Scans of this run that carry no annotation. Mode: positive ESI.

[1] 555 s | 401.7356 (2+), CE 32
strong (>30%): 297.1844 381.2020 426.2762 470.2681
medium (5-30%): 67.0546 69.0706 79.0544 81.0701 91.0546 93.0705 95.0611 95.0857 105.0703 107.0857 110.0719 129.0708 131.0852 156.0772 188.1190 201.1290 202.1346 213.1264 247.0504 279.1762 315.1915 361.7275 363.1936 374.7276 382.2069 383.7280 384.2239 401.7332 408.2655 427.2801 428.2921 471.2680

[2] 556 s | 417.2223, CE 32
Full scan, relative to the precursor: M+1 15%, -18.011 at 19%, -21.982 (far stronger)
strong (>30%): 417.2225
weak (<5%): 81.0700 84.0804 95.0845 348.7423 349.2480 355.1929 357.7520 372.2534 373.2028 399.2104

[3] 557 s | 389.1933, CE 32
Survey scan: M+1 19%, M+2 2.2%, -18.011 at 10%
strong (>30%): 389.1934
weak (<5%): 84.0809 371.1812

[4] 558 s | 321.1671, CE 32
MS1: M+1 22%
strong (>30%): 321.1673
medium (5-30%): 303.1566 311.7112
weak (<5%): 81.0706 110.0711 229.0761 303.2257

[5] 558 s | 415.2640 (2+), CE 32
strong (>30%): 84.0809 297.1853 356.2404 370.2379 379.2427 388.2488 388.7494 397.2585 461.3017
medium (5-30%): 67.0539 69.0694 79.0541 81.0699 86.0952 93.0691 95.0858 195.1155 201.1254 213.1292 279.1706 315.1930 332.2162 347.2346 348.2435 356.7387 361.2273 365.2482 366.2449 370.7351 379.7453 397.7534 406.2574 417.3141 443.2865 462.3087 479.3080

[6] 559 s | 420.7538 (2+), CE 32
strong (>30%): 95.0858 114.1029 375.7277 384.7333 393.7375 394.2397 402.7446 403.2477 411.2566 411.7543 445.3188
medium (5-30%): 67.0544 69.0700 81.0699 85.0644 93.0701 95.0605 99.0804 105.0694 110.0715 213.1292 297.1837 306.2070 315.1951 336.2564 361.7330 367.1941 376.2335 385.2302 386.2700 389.2636 393.2382 402.2531 412.2578 428.2949 463.3253

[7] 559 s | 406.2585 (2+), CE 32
strong (>30%): 81.0700 84.0809 297.1865 356.2402 370.2384 379.2429 388.2469 397.2536 461.3024
medium (5-30%): 67.0540 86.0966 93.0703 95.0856 97.0657 99.0806 107.0866 213.1285 279.1759 315.1945 332.2197 334.1231 347.2377 355.7348 356.7437 361.2307 365.2473 370.7412 374.1942 379.7457 388.1410 388.7480 389.1629 397.7623 417.3085 443.2931 462.3018

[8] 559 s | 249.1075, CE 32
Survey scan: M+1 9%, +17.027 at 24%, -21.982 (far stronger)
strong (>30%): 217.0820 235.0922
medium (5-30%): 188.9686 223.0938 249.1049
weak (<5%): 81.0707 84.9599 92.1092 95.0855 98.9748 99.0803 109.1010 119.0848 128.1702 131.0873 143.0871 170.9564 174.8997 187.0718 190.8765 199.0716 202.8967 202.9823 203.1067 205.0824 213.0901 213.1312 220.9065 231.0971 234.9538 235.0508 235.1461

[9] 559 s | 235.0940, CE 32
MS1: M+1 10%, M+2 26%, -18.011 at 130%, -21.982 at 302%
strong (>30%): 235.0918
medium (5-30%): 57.0699 81.0694 98.9734 105.0701 131.0862 133.1013 151.0385 175.1105 193.0998 206.1098 207.0544 207.1145 217.1246

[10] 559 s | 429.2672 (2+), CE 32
strong (>30%): 114.1028 402.2521 411.2571 411.7598 420.2629 445.3165
medium (5-30%): 70.0652 72.0810 81.0701 84.0813 85.0651 93.0703 95.0860 112.0861 162.1277 171.0811 171.1178 175.1167 195.1182 213.1266 279.1757 297.1848 315.1975 332.2206 333.2142 371.2535 380.2582 386.2702 389.2614 393.2465 402.7543 404.2820 420.7650 446.3186 463.3274 489.3100

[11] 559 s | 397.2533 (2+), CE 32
strong (>30%): 81.0704 84.0809 95.0854 297.1843 347.2340 356.2382 370.2382 379.2450 379.7417 388.2483 388.7480 461.3014
medium (5-30%): 67.0545 69.0702 79.0537 86.0962 91.0543 93.0704 99.0806 131.0860 159.1187 195.1154 199.1098 213.1278 229.0748 279.1740 315.1975 332.2191 347.7322 356.7381 365.2440 365.7520 370.7395 417.3094 443.2878 462.2960

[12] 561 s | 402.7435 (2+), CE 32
strong (>30%): 110.0714 297.1835 299.2020 371.1786 384.7330 385.2124 426.2800 428.2923
medium (5-30%): 69.0700 81.0697 93.0697 95.0855 99.0802 107.0851 131.0849 201.1292 213.1278 275.0479 276.0496 293.0472 301.1425 315.1965 332.0746 333.0806 351.0868 353.7361 362.7409 375.7280 385.1112 393.7389 402.7447 408.2644 410.2799 429.3002 470.2630 472.2788

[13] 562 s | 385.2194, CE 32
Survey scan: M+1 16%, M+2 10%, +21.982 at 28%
strong (>30%): 385.2189
weak (<5%): 69.0694 79.0540 81.0695 84.0445 84.0804 93.0703 110.0715 167.0839 213.0903 279.1769 296.6732 297.1847 349.1806 367.1942 380.3743

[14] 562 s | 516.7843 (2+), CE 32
strong (>30%): 86.0965 201.1236 452.2817 470.2897 498.2842 506.2879
medium (5-30%): 84.0443 84.0811 88.0389 107.0484 110.0715 119.0490 121.0646 123.0441 129.0631 136.0755 147.0442 156.0767 165.0549 229.1174 236.1625 334.2369 340.1912 352.2490 386.1996 400.2143 453.2862 460.2821 471.2965 487.2307 499.2854 507.2913 507.7935 690.4026 804.4599 805.4551

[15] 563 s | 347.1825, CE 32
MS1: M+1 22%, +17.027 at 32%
strong (>30%): 347.1825
weak (<5%): 329.1738

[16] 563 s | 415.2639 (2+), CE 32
strong (>30%): 81.0701 84.0809 99.0804 347.2360 356.2409 365.2466 370.2379 379.2433 379.7449 388.2490 388.7508 397.2611 461.3042
medium (5-30%): 67.0547 69.0703 93.0704 95.0851 110.0719 130.0873 147.1128 213.1271 297.1878 315.2009 316.1999 338.2270 338.7312 347.7373 356.7417 361.2322 365.7531 370.7401 374.2546 397.7562 406.2563 443.2938 462.3013

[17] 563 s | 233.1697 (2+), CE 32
strong (>30%): 210.1671 224.1647
medium (5-30%): 84.0807 153.1146 167.1118 173.0494 201.0466 210.6688 215.1592 215.6624 219.0245 224.6666 402.3002
weak (<5%): 55.0548 71.0861 81.0706 84.9601 86.0967 95.0861 99.0812 105.0706 119.0851 153.6152 155.0390 159.1169 167.6143 174.1225 180.1203 183.0355 187.1274 188.1740 201.1616 201.6634 202.1681 215.1114 224.2378

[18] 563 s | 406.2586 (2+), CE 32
strong (>30%): 81.0700 84.0810 99.0807 347.2343 356.2401 370.2379 379.2431 379.7450 388.2493 461.2988
medium (5-30%): 67.0543 69.0700 79.0543 93.0699 95.0858 213.1272 293.1895 297.1866 315.1992 336.1215 338.2287 338.7281 345.1357 347.7362 356.7398 365.2458 365.7453 370.7401 374.1969 388.1462 388.7501 389.1617 397.2547 397.7580 406.2635 443.2909

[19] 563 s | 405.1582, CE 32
strong (>30%): 317.1051 335.1174 373.1980 387.1444 405.1544
medium (5-30%): 221.0455 261.0749 265.0721 303.1546 361.1107 369.1297
weak (<5%): 56.9648 72.9371 81.0690 84.0801 91.0544 93.0694 110.0703 139.1111 165.0230 183.0318 185.0099 191.0365 199.0232 209.0496 222.0532 239.0575 247.0625 283.0799 289.1026 292.1904 299.0871 343.1088 349.1267 351.1133 391.1790

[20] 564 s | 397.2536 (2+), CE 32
strong (>30%): 81.0701 84.0809 347.2353 356.2394 370.2387 379.2452 388.2464 397.2595 461.3013
medium (5-30%): 67.0545 69.0698 79.0544 93.0702 95.0853 99.0804 213.1272 279.1769 293.1888 297.1843 302.1945 314.2092 315.1977 325.1966 332.2226 338.2304 347.7351 356.7409 361.2382 365.2443 370.7374 379.7420 388.7510 415.2958 416.2795 443.2886 462.3069

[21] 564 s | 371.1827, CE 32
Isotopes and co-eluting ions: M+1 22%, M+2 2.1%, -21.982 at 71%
strong (>30%): 371.1831
weak (<5%): 371.4022

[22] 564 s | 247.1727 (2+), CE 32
strong (>30%): 238.1678
medium (5-30%): 70.0652 114.1028 167.1175 181.1148 208.1506 215.1649 216.1724 224.1701 224.6720 229.1632 229.6627 238.6691 247.1761
weak (<5%): 55.0545 71.0859 83.0858 99.0805 110.0840 112.0872 132.0792 133.0845 145.1236 146.0935 159.1203 167.6204 172.1108 174.1268 175.1176 202.1742 207.1684 215.6626 262.2163 388.2840 415.2976 458.3041

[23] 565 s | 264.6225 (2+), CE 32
strong (>30%): 264.6227
medium (5-30%): 110.0714 156.0768 202.9856 220.9927 232.9955 241.6217 242.1120 255.6161 273.6284
weak (<5%): 81.0702 117.6450 152.4997 153.0415 208.8776 227.4505 236.4524 258.8023 280.6349 324.6947 373.1665

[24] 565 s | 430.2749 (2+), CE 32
strong (>30%): 114.1028 403.2607 412.2658 412.7677 421.2730 421.7762 447.3322
medium (5-30%): 69.0699 70.0653 72.0806 81.0698 95.0855 99.0807 143.0859 175.1190 213.1280 224.1678 297.1843 315.1906 333.2094 334.2297 372.2572 380.7578 381.2652 388.2849 390.2655 393.7479 394.2555 402.7585 403.7609 406.2952 411.7659 416.1274 420.7725 448.3300 465.3402

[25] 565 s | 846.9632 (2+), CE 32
strong (>30%): 120.0809 129.1023 173.1286 201.1240 207.1129
medium (5-30%): 128.1075 129.0661 130.0505 147.0765 186.1239 217.0833 234.1089 235.1081 240.1393 269.1630 270.1440 276.1317 288.1575 315.1676 362.2004 363.1664 371.2153 417.2142 419.2267 548.2734 647.3309 746.8975 747.3921 760.4146 773.9268 774.4206 837.9053 838.4131 1017.5553 1145.6388 1274.6636

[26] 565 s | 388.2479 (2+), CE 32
strong (>30%): 371.1822 379.2422 406.1621 461.3030
medium (5-30%): 55.0546 81.0696 84.0808 93.0702 95.0855 97.2906 279.1750 293.1884 297.1837 301.1379 302.1970 315.1987 325.1981 332.2203 338.2280 344.2191 347.2368 347.7375 356.2416 365.2452 370.2400 370.7434 379.7485 397.2864 398.2698 407.1621 415.2928 416.2818 443.2877 462.3094

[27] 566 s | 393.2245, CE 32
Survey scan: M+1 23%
strong (>30%): 375.2160
medium (5-30%): 305.1735
weak (<5%): 81.0699 373.1616

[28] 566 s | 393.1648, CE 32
strong (>30%): 375.2173
medium (5-30%): 81.0699 305.1708
weak (<5%): 331.1912 373.1612

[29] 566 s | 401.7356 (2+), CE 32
strong (>30%): 81.0701 95.0610 99.0803 110.0717 276.0421 340.7021 352.7274 361.7288 374.7192 383.7256 384.2256 392.7298
medium (5-30%): 79.0540 82.0527 93.0704 97.0646 109.0645 275.0439 293.0505 331.7034 332.0766 343.7194 349.7152 351.7183 353.2282 358.0894 360.7235 362.2336 369.7292 375.2182 384.1023 393.2324 401.7335 419.1375 420.1319 426.2762

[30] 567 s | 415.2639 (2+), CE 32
strong (>30%): 81.0699 84.0809 347.2377 356.2409 365.2446 370.2386 379.2457 379.7424 388.2473 388.7476 397.2530
medium (5-30%): 67.0540 69.0695 93.0688 95.0845 97.0649 99.0797 147.1142 297.1838 302.8132 315.1962 338.2271 338.7205 347.7311 356.7371 361.2252 365.6585 365.7562 370.7413 374.2465 397.7561 405.7554 406.2542 406.7591 443.2867 461.2983

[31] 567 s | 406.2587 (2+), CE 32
strong (>30%): 146.0969 259.1807 287.1755
medium (5-30%): 84.0812 112.1121 188.1439 275.1380 293.1486 388.2350 389.1659 406.2620
weak (<5%): 81.0703 86.0970 95.0855 99.0802 120.0813 231.1867 239.0595 265.0757 305.1873 318.1104 336.1195 347.2332 356.2395 365.2476 370.1343 370.2361 371.1541 374.1974 379.2414 379.7492 388.1210 388.7527 397.2574 397.7716 461.3049

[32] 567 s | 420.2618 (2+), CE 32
strong (>30%): 411.2570 420.2625
medium (5-30%): 69.0701 70.0654 81.0701 99.0805 114.1030 233.1281 315.2023 324.2115 380.2600 384.2352 384.7336 388.1507 393.2458 393.7413 402.2496 402.7470 406.1609 411.7582
weak (<5%): 87.0796 95.0856 110.0716 112.0872 125.0966 233.6320 297.1853 333.2147 337.2051 346.2084 371.2491 383.7282 389.2617 392.7312 403.2164 445.3161

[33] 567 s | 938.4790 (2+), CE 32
strong (>30%): 620.8038 741.8707 742.3601 798.3979 798.9007 847.9322 848.4335 938.4681
medium (5-30%): 185.1654 195.0876 226.1574 230.1129 244.0893 245.0767 281.1505 535.2659 621.3043 648.3498 676.3209 685.3262 685.8245 727.8723 732.8643 733.3641 742.8432 784.4178 784.9026 789.4062 789.8985 791.3970 795.4150 799.4069 838.9410 839.4316 848.9303 896.4716

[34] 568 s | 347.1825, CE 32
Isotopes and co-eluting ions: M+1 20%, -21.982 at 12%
strong (>30%): 347.1825
weak (<5%): 81.0700 84.0809 114.1027 329.1742

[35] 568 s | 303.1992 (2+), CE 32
strong (>30%): 257.1942 280.1967 303.2010
medium (5-30%): 69.0706 86.0969 110.0719 120.0811 131.0869 145.1025 156.1031 239.1858 245.1566 248.1935 257.6964 270.9214 279.7083 280.6979 281.2069 285.1855 336.2572
weak (<5%): 81.0703 84.0812 85.0647 112.0871 143.0876 159.1179 181.1018 183.1174 185.1338 211.1514 229.1230 257.2499 267.1790 270.6977 280.2633 285.1220

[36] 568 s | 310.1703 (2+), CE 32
strong (>30%): 85.0280 110.0718 130.0505 156.0771 299.2006 317.2149
medium (5-30%): 55.7621 84.0448 84.0811 136.0765 147.0779 178.0976 185.0989 209.8858 216.7709 217.1210 218.8718 220.1217 248.1164 249.0983 264.8791 266.1274 267.1115 269.6544 296.9186 300.2035 301.1677 378.9005

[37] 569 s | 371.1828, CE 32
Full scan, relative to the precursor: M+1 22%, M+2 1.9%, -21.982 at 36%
strong (>30%): 371.1826
weak (<5%): 371.3994

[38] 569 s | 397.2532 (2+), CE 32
strong (>30%): 81.0701 84.0808 99.0806 347.2334 356.2400 357.2441 370.2369 379.2468 388.2485 388.7516
medium (5-30%): 67.0545 69.0703 79.0543 86.0967 93.0706 95.0859 110.0719 147.1150 297.1845 327.2231 336.2244 338.2317 339.2331 347.7373 356.7431 357.7495 361.2315 361.7393 365.2461 365.7479 366.2490 366.7585 370.7386 379.7438 461.2982 583.3423

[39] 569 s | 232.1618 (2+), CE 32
strong (>30%): 55.0545 83.0856 84.0806 143.0685 173.1128 182.1167 183.9114 234.1488 319.2379 363.2248
medium (5-30%): 81.0695 84.9597 85.0277 86.0959 109.0638 131.0837 172.1183 173.0478 173.0813 173.6142 174.1284 185.0723 194.0786 194.5797 201.0430 201.9221 203.0818 214.1555 214.6553 217.9539 219.0270 223.1565 237.1634 302.2079 345.2162 364.2354

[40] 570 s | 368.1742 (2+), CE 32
strong (>30%): 313.1807 368.1760 387.1480 405.1582
medium (5-30%): 147.0791 169.0993 173.0946 211.1087 229.1193 261.0764 277.1582 280.1795 295.1702 331.1903 350.1848 359.1632 388.1497 406.1615
weak (<5%): 81.0688 129.0686 185.0938 187.1115 189.0879 197.0931 199.1112 215.1051 253.1534 259.1455 262.1634 267.1696 271.1648 278.1609 296.1708 314.1805 387.0365 419.1659

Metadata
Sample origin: Homo sapiens
Mass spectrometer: Thermo Q Exactive HF-X Orbitrap
Material: seminal plasma
Birth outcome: Not-live birth
Clinical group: low semen quality
Run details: seminal quality: LSQ
Title: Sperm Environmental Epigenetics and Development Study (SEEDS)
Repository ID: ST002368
